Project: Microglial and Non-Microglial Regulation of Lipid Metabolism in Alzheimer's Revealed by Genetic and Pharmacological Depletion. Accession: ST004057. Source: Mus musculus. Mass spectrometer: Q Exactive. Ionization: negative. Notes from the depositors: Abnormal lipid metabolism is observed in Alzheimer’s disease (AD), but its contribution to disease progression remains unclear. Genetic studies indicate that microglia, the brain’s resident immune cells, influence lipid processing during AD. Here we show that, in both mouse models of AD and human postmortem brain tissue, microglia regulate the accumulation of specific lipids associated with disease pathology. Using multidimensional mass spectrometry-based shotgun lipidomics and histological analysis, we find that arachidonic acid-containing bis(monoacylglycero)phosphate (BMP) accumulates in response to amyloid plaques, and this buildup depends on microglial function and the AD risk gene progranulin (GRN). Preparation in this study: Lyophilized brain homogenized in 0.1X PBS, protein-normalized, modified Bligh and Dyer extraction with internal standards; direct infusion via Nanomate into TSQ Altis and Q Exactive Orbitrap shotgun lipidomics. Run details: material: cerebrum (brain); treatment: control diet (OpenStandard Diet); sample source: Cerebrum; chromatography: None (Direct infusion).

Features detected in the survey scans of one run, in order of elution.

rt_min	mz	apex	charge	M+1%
3.45	631.961	1.6e4	-	-
3.45	788.438	1.5e4	-	-
3.46	864.983	2.5e4	-	-
3.46	941.802	2.3e4	-	-
3.46	838.539	2.2e4	-	-
3.46	818.531	1.8e4	-	-
3.47	959.923	3.0e4	-	-
3.47	780.527	2.9e4	-	-
3.49	776.554	2.3e4	-	-
3.52	795.514	2.7e4	-	-
3.52	772.396	2.7e4	-	-
3.52	801.936	2.5e4	-	-
3.52	599.955	2.5e4	-	-
3.52	567.957	2.1e4	-	-
3.52	911.557	2.0e4	-	-
3.52	808.568	1.9e4	-	-
3.52	591.476	1.7e4	-	-
3.52	841.928	2.5e4	-	-
3.52	643.948	2.1e4	-	-
3.52	623.295	2.0e4	-	-
3.52	974.929	1.6e4	-	-
3.52	704.302	1.3e4	-	-
3.54	752.847	2.2e4	-	-
3.54	641.946	1.7e4	-	-
3.54	733.413	1.6e4	-	-
3.54	555.206	1.4e4	-	-
3.55	835.584	1.8e4	-	-
3.56	785.438	2.1e4	-	-
3.56	917.486	1.8e4	-	-
3.56	860.432	1.7e4	-	-
3.58	678.462	3.7e4	-	-
3.58	780.527	3.7e4	-	-
3.58	868.430	2.5e4	-	-
3.58	850.548	2.4e4	-	-
3.58	843.592	2.0e4	-	-
3.58	711.977	2.0e4	-	-
3.58	886.938	1.9e4	-	-
3.58	874.605	1.9e4	-	-
3.58	715.943	1.7e4	-	-
3.58	830.590	1.6e4	-	-
3.59	812.533	5.4e4	-	-
3.59	626.443	2.6e4	-	-
3.59	785.489	2.3e4	-	-
3.59	937.938	2.2e4	-	-
3.59	924.932	2.0e4	-	-
3.59	560.959	2.0e4	-	-
3.59	758.386	2.0e4	-	-
3.59	944.541	2.0e4	-	-
3.59	732.479	1.9e4	-	-
3.59	818.531	1.8e4	-	-
3.59	604.324	1.7e4	-	-
3.59	834.568	3.8e4	-	-
3.59	768.543	2.5e4	-	-
3.59	714.497	2.3e4	-	-
3.59	759.477	2.2e4	-	-
3.59	583.229	2.1e4	-	-
3.59	651.405	2.1e4	-	-
3.59	607.951	2.0e4	-	-
3.59	959.422	1.8e4	-	-
3.59	822.540	1.7e4	-	-
3.59	721.963	1.7e4	-	-
3.59	572.959	1.6e4	-	-
3.60	951.423	1.7e4	-	-
3.61	776.557	2.3e4	-	-
3.62	593.407	2.2e4	-	-
3.63	865.985	1.9e4	-	-
3.63	917.853	1.8e4	-	-
3.63	788.438	1.7e4	-	-
3.64	613.300	1.5e4	-	-
3.65	729.561	1.7e4	-	-
3.68	558.953	3.0e4	-	-
3.68	646.360	2.5e4	-	-
3.68	652.449	2.4e4	-	-
3.68	876.621	1.9e4	-	-
3.68	560.959	1.7e4	-	-
3.69	643.949	2.3e4	-	-
3.69	884.928	2.0e4	-	-
3.69	751.436	2.0e4	-	-
3.70	859.427	2.5e4	-	-
3.70	576.071	2.5e4	-	-
3.70	954.839	2.2e4	-	-
3.70	553.278	2.2e4	-	-
3.70	871.947	2.1e4	-	-
3.70	582.953	2.1e4	-	-
3.71	608.950	3.3e4	-	-
3.71	834.565	2.5e4	-	-
3.71	670.957	2.1e4	-	-
3.71	785.550	2.0e4	-	-
3.71	617.330	1.8e4	-	-
3.72	812.541	6.3e4	-	-
3.72	854.495	3.6e4	-	-
3.72	710.372	3.0e4	-	-
3.72	835.585	2.7e4	-	-
3.72	809.430	2.2e4	-	-
3.72	880.508	2.1e4	-	-
3.72	658.947	2.0e4	-	-
3.72	604.965	1.8e4	-	-
3.72	614.463	1.7e4	-	-
3.73	626.444	2.2e4	-	-
3.73	795.515	2.0e4	-	-
3.74	772.985	6.5e4	-	-
3.74	900.923	6.3e4	2	62
3.74	808.929	6.1e4	-	-
3.74	713.993	5.6e4	2	49
3.74	789.475	4.4e4	-	-
3.74	664.346	4.2e4	-	-
3.74	710.468	3.7e4	-	-
3.74	729.454	3.4e4	-	-
3.74	572.430	3.3e4	-	-
3.74	719.466	3.2e4	-	-
3.74	722.970	3.2e4	-	-
3.74	834.567	2.9e4	-	-
3.74	651.405	2.8e4	-	-
3.74	971.940	2.5e4	-	-
3.74	911.558	2.4e4	-	-
3.74	857.932	2.4e4	-	-
3.74	801.936	2.2e4	-	-
3.74	757.939	2.0e4	-	-
3.74	854.949	1.7e4	-	-
3.75	608.283	7.0e4	-	-
3.75	725.490	6.8e4	-	-
3.75	764.522	4.7e4	1	55
3.75	792.542	4.3e4	-	-
3.75	684.539	3.5e4	-	-
3.75	776.557	3.2e4	-	-
3.75	568.450	2.8e4	-	-
3.75	913.528	2.7e4	-	-
3.75	743.540	2.2e4	-	-
3.75	966.850	2.2e4	-	-
3.76	834.581	7.3e4	-	-
3.76	643.445	6.9e4	-	-
3.76	834.485	6.6e4	-	-
3.76	678.402	6.1e4	-	-
3.76	943.538	6.1e4	-	-
3.76	794.545	5.6e4	-	-
3.76	557.308	5.6e4	-	-
3.76	774.941	5.2e4	-	-
3.76	768.437	4.8e4	-	-
3.76	679.358	4.8e4	-	-
3.76	710.949	4.4e4	-	-
3.76	585.450	4.2e4	-	-
3.76	781.532	4.2e4	-	-
3.76	633.331	4.1e4	-	-
3.76	749.530	4.1e4	-	-
3.76	581.513	4.0e4	-	-
3.76	581.964	3.9e4	-	-
3.76	712.483	3.9e4	2	86
3.76	782.495	3.8e4	-	-
3.76	850.548	3.7e4	-	-
3.76	758.496	3.7e4	-	-
3.76	704.405	3.7e4	-	-
3.76	599.955	3.5e4	-	-
3.76	758.968	3.4e4	-	-
3.76	819.515	3.2e4	-	-
3.76	600.954	3.2e4	-	-
3.76	838.539	3.2e4	-	-
3.76	742.385	3.2e4	-	-
3.76	740.008	3.1e4	-	-
3.76	733.413	3.1e4	-	-
3.76	750.480	3.1e4	-	-
3.76	844.944	3.0e4	-	-
3.76	830.532	2.9e4	-	-
3.76	703.192	2.9e4	-	-
3.76	677.447	2.8e4	-	-
3.76	809.551	2.8e4	-	-
3.76	772.396	2.7e4	-	-
3.76	607.952	2.7e4	-	-
3.76	704.959	2.5e4	-	-
3.76	874.935	2.5e4	-	-
3.76	721.963	2.4e4	-	-
3.76	779.576	2.3e4	-	-
3.76	864.983	2.3e4	-	-
3.76	660.386	2.3e4	-	-
3.76	922.918	2.2e4	-	-
3.76	893.619	2.2e4	-	-
3.76	843.592	2.2e4	-	-
3.76	613.300	2.2e4	-	-
3.77	593.448	5.5e4	-	-
3.77	758.931	5.2e4	-	-
3.77	933.920	4.4e4	-	-
3.80	668.961	1.2e4	-	-
3.81	733.934	2.2e4	-	-
3.83	800.542	3.2e4	-	-
3.83	608.950	2.9e4	-	-
3.83	729.561	2.0e4	-	-
3.83	760.468	1.8e4	-	-
3.83	861.231	1.8e4	-	-
3.83	558.953	1.5e4	-	-
3.84	786.563	2.8e4	-	-
3.84	722.950	2.7e4	-	-
3.84	758.386	2.6e4	-	-
3.84	801.403	2.6e4	-	-
3.84	610.280	2.3e4	-	-
3.84	765.524	2.2e4	-	-
3.84	868.430	1.9e4	-	-
3.84	747.495	1.6e4	-	-
3.85	593.285	2.1e4	-	-
3.86	646.360	2.3e4	-	-
3.86	632.950	2.3e4	-	-
3.86	893.619	1.8e4	-	-
3.86	812.541	5.6e4	-	-
3.86	685.515	2.6e4	-	-
3.86	865.984	2.1e4	-	-
3.86	893.427	2.1e4	-	-
3.86	812.443	2.1e4	-	-
3.86	741.942	1.8e4	-	-
3.86	752.006	1.7e4	-	-
3.87	758.931	4.2e4	-	-
3.87	876.428	2.9e4	-	-
3.87	604.324	2.2e4	-	-
3.87	693.632	2.1e4	-	-
3.87	650.950	2.1e4	-	-
3.87	913.578	2.1e4	-	-
3.87	918.944	2.1e4	-	-
3.87	572.959	1.8e4	-	-
3.87	643.948	1.7e4	-	-
3.87	670.957	1.7e4	-	-
3.87	784.510	1.6e4	-	-
3.88	864.982	2.4e4	-	-
3.89	771.978	2.4e4	-	-
3.89	552.455	2.1e4	-	-
3.90	727.001	7.2e4	-	-
3.90	812.541	6.7e4	-	-
3.90	917.486	2.5e4	-	-
3.90	850.521	2.5e4	-	-
3.91	723.476	6.2e4	-	-
3.91	727.545	5.4e4	-	-
3.91	834.567	3.9e4	-	-
3.91	796.484	3.2e4	2	64
3.91	626.444	2.4e4	-	-
3.91	973.548	2.3e4	-	-
3.91	827.941	2.3e4	-	-
3.91	651.405	2.0e4	-	-
3.91	759.477	2.0e4	-	-
3.97	800.542	3.0e4	-	-
3.97	834.947	2.0e4	-	-
3.98	553.278	2.6e4	-	-
